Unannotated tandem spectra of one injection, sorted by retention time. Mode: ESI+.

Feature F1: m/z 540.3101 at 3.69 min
116.072 13
117.084 16
136.073 16
183.114 27
193.100 18
200.141 54
211.143 21
215.081 15
215.141 100
216.143 20
227.160 14
228.130 36
316.203 13
353.205 15
373.244 15
379.719 14
519.285 14
537.304 14

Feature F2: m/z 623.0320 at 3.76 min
217.132 16
248.918 9
248.982 9
289.943 11
349.968 14
383.228 9
393.971 23
413.979 12
414.959 11
415.975 12
455.990 37
477.990 43
478.989 9
540.010 100
541.008 10
558.024 28
602.032 14
623.035 80

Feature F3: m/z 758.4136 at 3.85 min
207.058 13
227.099 21
239.170 14
284.869 13
327.246 15
344.182 100
372.169 14
377.036 14
382.249 14
410.824 15
442.885 14
488.057 14
491.257 15
497.212 15
561.156 13
588.302 25
756.375 14
756.451 13

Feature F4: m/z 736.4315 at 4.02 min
86.972 8
115.036 11
213.124 44
230.012 9
231.168 7
253.125 8
263.108 9
321.250 8
351.290 9
487.184 8
500.546 13
508.301 8
549.259 8
575.968 9
607.762 8
611.094 8
644.015 100
712.857 8

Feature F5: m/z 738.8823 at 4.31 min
97.024 9
115.035 11
120.102 10
239.112 12
244.132 9
284.145 11
296.107 11
296.158 10
314.221 14
357.221 9
438.236 9
527.047 9
539.741 9
609.351 9
644.010 100
645.016 33
648.853 9
692.099 11

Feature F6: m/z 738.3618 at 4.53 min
130.051 7
142.021 8
169.135 9
190.134 9
260.102 10
283.131 9
290.703 11
341.244 8
370.170 9
477.084 7
554.653 9
574.266 8
602.793 8
644.011 100
644.148 7
645.017 32
645.087 9
646.027 8

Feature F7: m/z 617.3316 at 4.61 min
117.079 73
169.132 71
188.075 73
249.159 73
278.146 98
279.134 71
286.896 70
298.132 65
316.141 100
343.186 69
353.765 65
357.010 73
466.862 64
490.211 67
496.317 85
504.325 79
524.800 64
560.996 66

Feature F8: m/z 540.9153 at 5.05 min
153.002 30
182.074 9
200.956 19
202.954 12
210.070 43
226.063 8
352.949 77
353.953 13
354.947 80
355.949 25
379.033 100
380.036 34
381.032 90
381.080 12
382.036 18
442.925 8
538.919 17
540.914 45

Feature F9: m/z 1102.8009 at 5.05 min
175.091 6
248.117 7
354.947 7
461.936 7
538.914 10
540.914 24
541.922 11
542.916 35
560.900 40
561.894 15
562.895 100
563.065 7
563.896 22
564.896 41
564.982 7
566.898 10
580.903 9
603.930 12

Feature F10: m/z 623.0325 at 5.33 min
207.985 12
268.928 10
329.965 11
351.958 13
393.974 25
413.976 12
415.970 14
455.990 15
457.979 9
475.998 32
477.993 16
540.007 80
541.005 9
542.014 9
558.020 48
559.027 12
560.023 9
623.032 100

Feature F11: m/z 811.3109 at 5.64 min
104.110 12
107.012 9
110.015 10
190.979 9
287.125 11
409.169 11
410.147 10
410.157 9
410.169 13
425.139 100
426.143 28
427.144 18
429.106 9
504.147 11
553.517 10
604.000 9
638.114 9
753.006 9

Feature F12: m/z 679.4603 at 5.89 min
117.093 16
120.080 10
129.107 13
145.026 11
169.024 11
250.925 11
270.985 10
275.988 10
292.016 10
351.257 11
364.311 14
417.219 12
445.147 10
510.441 10
530.041 12
589.188 12
622.026 19
679.457 100

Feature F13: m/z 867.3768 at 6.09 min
242.279 3
298.005 3
353.967 3
367.147 3
371.042 3
379.452 4
416.212 3
429.509 4
437.195 13
438.197 4
438.250 3
442.450 3
453.169 100
454.172 32
455.177 18
456.176 4
605.578 3
622.924 3

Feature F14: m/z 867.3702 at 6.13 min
184.167 4
324.054 5
415.215 5
437.202 18
438.197 6
452.303 4
452.961 5
453.171 100
453.259 5
454.174 36
454.264 5
455.167 12
470.154 4
534.122 4
605.547 10
621.120 4
741.394 4
777.070 4

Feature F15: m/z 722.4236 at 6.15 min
136.074 10
168.964 10
183.101 11
200.982 11
223.045 12
229.913 11
236.100 10
308.221 9
311.261 12
437.192 100
437.232 13
438.203 62
438.285 11
440.204 11
462.180 10
496.229 11
561.312 16
604.063 11

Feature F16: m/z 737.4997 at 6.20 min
115.039 7
117.093 8
158.051 8
184.074 15
209.034 7
324.149 15
344.867 9
350.866 7
415.215 6
437.195 100
437.268 6
438.196 32
439.199 10
454.867 7
644.016 13
646.011 8
701.023 8
737.507 30

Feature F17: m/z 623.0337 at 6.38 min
203.150 8
247.931 10
291.944 13
331.954 12
333.956 13
351.962 8
353.955 15
393.972 9
413.978 10
415.978 14
457.978 9
476.000 8
477.990 27
479.003 9
540.008 72
558.018 35
602.025 8
623.030 100

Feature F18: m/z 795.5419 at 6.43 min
125.029 14
175.133 19
193.011 10
361.293 13
450.219 12
505.307 10
520.501 10
523.233 10
601.515 11
603.530 11
606.566 10
611.251 13
612.254 10
629.266 12
645.758 11
651.509 11
790.822 15
795.542 100

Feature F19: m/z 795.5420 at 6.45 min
117.089 7
175.131 7
177.143 9
271.836 7
275.216 8
283.147 8
373.028 7
397.322 8
451.160 7
452.166 6
511.263 6
523.241 8
608.570 8
611.262 10
655.554 7
699.345 6
793.514 7
795.543 100

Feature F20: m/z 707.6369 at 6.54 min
184.075 12
185.083 13
286.987 7
316.218 6
325.323 6
341.149 7
365.234 6
365.317 100
366.319 27
369.333 8
371.164 7
375.332 6
429.114 7
510.251 6
511.255 8
567.366 7
597.140 6
634.238 6

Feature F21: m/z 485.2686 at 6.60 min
120.968 12
135.116 4
164.010 4
189.025 4
195.001 10
234.907 4
255.128 5
308.944 5
325.278 8
325.322 4
364.970 4
365.260 8
427.225 16
445.235 100
446.237 17
449.882 4
461.203 6
462.196 7

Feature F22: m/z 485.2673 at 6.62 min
109.103 6
118.085 7
120.967 17
140.066 6
176.993 6
179.088 6
194.998 6
206.010 7
210.967 7
284.172 7
325.277 17
326.280 6
347.247 6
366.317 6
427.227 29
445.236 100
446.236 16
461.211 7

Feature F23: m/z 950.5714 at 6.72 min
104.108 22
184.079 17
436.287 12
454.299 10
478.335 13
479.344 10
483.041 9
496.144 11
496.340 100
497.342 37
498.143 9
498.346 14
515.799 11
518.314 13
518.421 10
519.319 16
525.291 9
889.093 10

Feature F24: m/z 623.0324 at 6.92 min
283.024 35
290.975 11
291.951 15
341.309 19
353.960 10
393.978 17
413.982 20
415.978 22
455.986 27
457.981 23
458.992 11
475.994 20
477.990 29
540.010 100
541.009 21
558.018 29
559.023 14
623.035 91

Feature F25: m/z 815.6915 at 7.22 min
86.100 14
95.084 13
129.137 11
136.074 16
184.075 100
184.107 12
185.079 12
186.071 13
186.226 12
195.216 11
264.270 12
303.167 12
326.269 13
378.152 12
495.251 17
634.596 12
682.376 12
774.960 12

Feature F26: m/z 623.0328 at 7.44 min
261.135 12
269.942 9
289.945 9
311.001 11
331.964 12
371.966 12
373.962 10
391.975 10
393.971 10
413.984 15
415.976 18
456.007 17
475.994 13
477.989 52
540.010 76
541.016 11
558.018 29
623.032 100

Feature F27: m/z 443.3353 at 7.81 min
87.102 12
93.073 17
112.082 11
141.176 9
161.135 9
229.109 11
247.139 12
252.187 13
277.228 12
283.264 64
287.344 11
300.157 10
340.328 15
341.329 29
378.311 10
380.328 10
440.400 29
443.335 100

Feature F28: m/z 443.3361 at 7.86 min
72.901 8
84.084 11
102.096 12
195.110 12
223.128 9
253.157 9
273.810 8
283.265 9
284.148 10
310.949 8
329.191 8
340.322 9
344.225 8
371.176 9
390.238 11
440.757 9
441.426 9
443.335 100

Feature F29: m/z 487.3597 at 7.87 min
87.102 13
128.963 8
154.061 12
188.105 7
197.109 9
199.076 10
222.825 12
243.282 11
297.219 7
321.172 8
324.258 9
331.156 8
364.068 12
371.264 7
395.170 10
395.375 8
485.338 9
487.359 100

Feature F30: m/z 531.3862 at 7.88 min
89.057 11
111.047 11
120.085 9
221.063 9
224.886 9
242.282 9
253.109 9
255.001 11
298.176 10
325.031 10
369.108 12
369.367 9
437.256 9
489.295 9
490.295 9
496.331 9
515.326 11
531.388 100

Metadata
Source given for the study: Homo sapiens
Instrument: maXis
Preparation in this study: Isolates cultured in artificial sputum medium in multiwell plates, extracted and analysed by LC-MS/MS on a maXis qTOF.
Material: culture
Medium: artificial sputum medium
Dataset: CF Strains ASM Media
Keywords: Cystic Fibrosis, isolates, pathogen
MassIVE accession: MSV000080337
